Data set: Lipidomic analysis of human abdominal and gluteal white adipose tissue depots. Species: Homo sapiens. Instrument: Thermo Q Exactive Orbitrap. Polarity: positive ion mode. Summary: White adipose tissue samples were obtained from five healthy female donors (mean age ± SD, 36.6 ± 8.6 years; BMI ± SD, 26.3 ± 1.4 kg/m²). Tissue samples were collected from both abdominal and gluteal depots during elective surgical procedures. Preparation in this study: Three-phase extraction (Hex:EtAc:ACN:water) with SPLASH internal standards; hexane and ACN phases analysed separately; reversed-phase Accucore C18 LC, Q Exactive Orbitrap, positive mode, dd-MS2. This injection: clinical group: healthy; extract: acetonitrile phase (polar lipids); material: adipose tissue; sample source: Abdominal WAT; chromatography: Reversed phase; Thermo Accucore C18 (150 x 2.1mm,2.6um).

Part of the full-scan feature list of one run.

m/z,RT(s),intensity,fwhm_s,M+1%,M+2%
778.8389,1959,3.4e5,8,54,-
922.8008,1959,3.3e5,8,-,-
664.8875,1959,3.2e5,13,-,-
839.3414,1959,3.2e5,11,-,-
732.8748,1959,3.1e5,13,-,-
392.9375,1959,3.1e5,13,-,-
812.8327,1959,3.0e5,8,77,-
907.3286,1959,2.6e5,11,-,-
310.9133,1959,2.6e5,8,-,-
259.1521,1959,2.5e5,29,-,-
990.7879,1959,2.4e5,8,-,-
800.8631,1959,2.4e5,13,-,-
678.9030,1959,2.4e5,13,-,-
948.8083,1959,2.3e5,8,65,-
868.8531,1959,2.2e5,11,-,-
880.8205,1959,2.2e5,11,87,-
744.8462,1959,2.0e5,11,106,-
304.1549,1959,1.9e5,327,-,-
284.3316,1959,1.8e5,27,-,-
257.1366,1959,1.7e5,21,-,-
623.3052,1959,1.7e5,21,-,-
915.3194,1959,1.5e5,11,-,-
936.8402,1959,1.4e5,11,-,-
457.2773,1959,1.4e5,27,-,-
819.8516,1959,1.3e5,11,-,-
257.1629,1959,1.3e5,16,-,-
261.1313,1959,1.3e5,16,-,-
331.2098,1959,1.3e5,21,-,-
317.1155,1959,1.1e5,157,-,-
315.1785,1959,1.0e5,43,-,-
251.1261,1959,6.4e4,27,-,-
708.8214,1962,6.0e5,16,-,-
776.8087,1962,5.1e5,16,-,-
844.7960,1962,4.7e5,13,-,-
912.7831,1962,3.4e5,11,-,-
980.7711,1962,2.6e5,11,-,-
399.1789,1962,2.6e5,16,-,-
807.8234,1962,2.4e5,11,-,-
255.9786,1962,2.4e5,11,-,-
841.8169,1962,2.0e5,11,-,-
875.8103,1962,1.9e5,11,-,-
1116.7454,1962,1.8e5,11,-,-
257.1476,1962,1.6e5,13,-,-
1048.7583,1962,1.6e5,11,-,-
773.8291,1962,1.4e5,13,-,-
705.8428,1962,1.3e5,8,-,-
264.9289,1962,1.1e5,19,-,-
1184.7339,1962,9.9e4,11,-,-
467.2053,1962,8.8e4,11,-,-
272.9451,1964,4.8e5,27,-,-
408.9204,1964,3.0e5,24,-,-
340.9323,1964,2.4e5,29,-,-
476.9083,1964,2.3e5,24,22,-
544.8955,1964,2.0e5,21,-,-
748.8573,1964,1.3e5,19,-,-
884.8326,1964,8.6e4,13,-,-
952.8210,1964,6.7e4,11,-,-
792.7827,1964,5.3e4,11,-,-
612.8828,1967,1.6e5,19,-,-
680.8701,1967,1.5e5,19,-,-
816.8449,1967,1.3e5,13,-,-
292.1719,1967,1.0e5,19,-,-
314.0982,1967,9.6e4,11,-,-
588.8206,1967,6.7e4,16,-,-
274.9426,1967,5.6e4,22,-,-
760.5872,1967,5.3e4,55,-,-
758.5717,1967,5.3e4,57,-,-
310.1825,1967,4.8e4,16,-,-
254.1395,1970,1.1e5,44,-,-
646.7899,1970,1.1e5,19,-,-
714.7785,1970,8.7e4,13,-,-
686.8273,1970,7.9e4,16,-,-
252.1603,1970,7.7e4,38,-,-
754.8137,1970,7.0e4,16,-,-
782.7677,1970,6.4e4,13,-,-
850.7529,1970,6.0e4,11,-,-
918.7409,1970,5.8e4,11,-,-
252.1238,1970,5.4e4,27,-,-
764.8342,1970,4.6e4,13,-,-
647.0107,1970,4.4e4,27,-,-
958.7737,1970,4.0e4,11,-,-
638.2055,1970,3.8e4,22,-,-
466.8816,1970,3.5e4,14,-,-
398.8936,1970,3.4e4,13,-,-
453.8620,1970,3.3e4,22,-,-
442.8281,1972,1.8e5,19,-,-
510.8160,1972,1.5e5,19,-,-
578.8035,1972,1.3e5,19,-,-
550.8527,1972,1.2e5,19,-,-
618.8401,1972,9.9e4,16,-,-
628.8602,1972,8.2e4,24,-,-
652.7483,1972,4.9e4,16,-,-
673.6272,1972,4.0e4,27,-,-
637.7387,1972,4.0e4,84,-,-
571.5326,1972,2.9e4,22,-,-
385.8739,1972,2.7e4,13,-,-
317.8863,1972,2.6e4,13,-,-
664.4211,1972,2.4e4,22,-,-
268.1553,1972,2.2e4,19,-,-
306.8526,1975,3.2e5,22,-,-
374.8402,1975,2.1e5,22,-,-
414.8775,1975,1.5e5,24,-,-
482.8652,1975,1.3e5,19,-,-
560.8728,1975,1.1e5,22,-,-
634.8190,1975,8.5e4,27,-,-
488.8218,1975,6.6e4,16,-,-
702.8051,1975,5.8e4,16,-,-
516.7725,1975,5.5e4,13,-,-
556.8095,1975,5.4e4,16,-,-
615.5590,1975,5.1e4,33,71,-
770.7930,1975,5.0e4,13,-,-
624.7967,1975,4.9e4,13,-,-
664.6210,1975,4.6e4,27,-,-
717.6530,1975,4.4e4,35,-,-
682.4325,1975,4.4e4,24,-,-
620.5951,1975,4.4e4,24,-,-
255.0637,1975,4.2e4,22,-,-
692.7838,1975,4.2e4,13,-,-
673.4272,1975,4.1e4,13,-,-
584.7603,1975,3.9e4,11,-,-
682.2318,1975,3.7e4,27,-,-
593.5459,1975,3.7e4,38,78,-
622.7291,1975,3.4e4,25,-,-
647.2117,1975,3.2e4,22,-,-
522.9009,1975,3.1e4,13,-,-
691.2377,1975,3.1e4,46,-,-
638.4058,1975,3.0e4,24,-,-
390.8142,1975,3.0e4,11,-,-
586.3757,1975,2.9e4,27,-,-
440.8723,1975,2.9e4,30,-,-
776.7497,1975,2.8e4,11,-,-
290.8674,1975,2.8e4,22,-,-
416.8745,1975,2.7e4,11,-,-
308.8484,1975,2.7e4,14,-,-
726.2582,1975,2.6e4,49,-,-
284.8707,1978,2.5e5,27,-,-
346.8894,1978,1.7e5,25,13,16
492.8857,1978,1.4e5,22,-,-
566.8301,1978,1.2e5,19,-,-
352.8460,1978,1.0e5,24,-,-
404.8206,1978,1.0e5,24,-,-
426.8025,1978,8.5e4,19,-,-
420.8345,1978,8.1e4,19,-,-
448.7847,1978,6.7e4,16,-,-
572.7866,1978,6.1e4,19,-,-
640.7746,1978,5.2e4,16,-,-
608.2212,1978,5.2e4,30,55,-
601.0508,1978,5.0e4,33,-,-
322.8265,1978,4.6e4,19,-,-
270.9718,1978,4.4e4,41,-,-
600.8836,1978,3.9e4,60,-,-
708.7611,1978,3.8e4,14,-,-
691.0373,1978,3.6e4,46,-,-
656.0164,1978,3.3e4,19,-,-
748.7987,1978,3.3e4,16,-,-
454.9137,1978,3.2e4,19,-,-
752.6737,1978,3.1e4,74,-,-
717.4532,1978,3.0e4,46,-,-
674.8543,1978,3.0e4,16,-,-
596.8445,1978,3.0e4,11,-,-
460.8705,1978,3.0e4,16,-,-
386.9262,1978,2.8e4,19,-,-
645.2438,1978,2.7e4,52,-,-
673.2267,1978,2.5e4,11,-,-
770.2846,1978,2.4e4,16,-,-
754.7553,1978,2.3e4,11,-,-
608.0541,1978,2.1e4,27,-,-
278.9017,1981,1.7e5,30,-,-
498.8424,1981,1.4e5,22,-,-
436.8112,1981,1.1e5,30,-,-
382.8383,1981,9.3e4,33,-,-
504.7991,1981,8.4e4,22,-,-
544.8359,1981,6.5e4,30,-,-
538.8792,1981,6.1e4,25,-,-
612.8233,1981,5.5e4,22,-,-
593.3791,1981,4.2e4,60,116,-
606.8668,1981,4.2e4,22,-,-
680.8110,1981,4.1e4,19,-,-
510.7554,1981,4.0e4,22,-,-
655.8170,1981,3.7e4,24,-,-
578.7434,1981,3.6e4,19,-,-
618.7799,1981,3.2e4,22,-,-
446.8287,1981,3.2e4,44,-,-
686.7667,1981,3.2e4,14,-,-
524.7725,1981,3.1e4,16,-,-
528.8569,1981,3.0e4,14,-,-
300.8447,1981,3.0e4,19,-,-
404.8079,1981,2.9e4,25,-,-
280.8989,1981,2.9e4,19,-,-
735.0635,1981,2.6e4,44,-,-
318.9387,1981,2.6e4,22,-,-
667.0900,1981,2.2e4,47,-,-
682.6328,1981,2.1e4,33,-,-
392.8831,1981,2.0e4,14,-,-
399.3483,1981,2.0e4,33,-,-
470.8920,1983,7.9e4,38,-,-
330.8637,1983,5.6e4,27,-,-
586.2081,1983,3.9e4,16,-,-
622.8963,1983,3.8e4,63,-,-
696.7884,1983,3.0e4,25,-,-
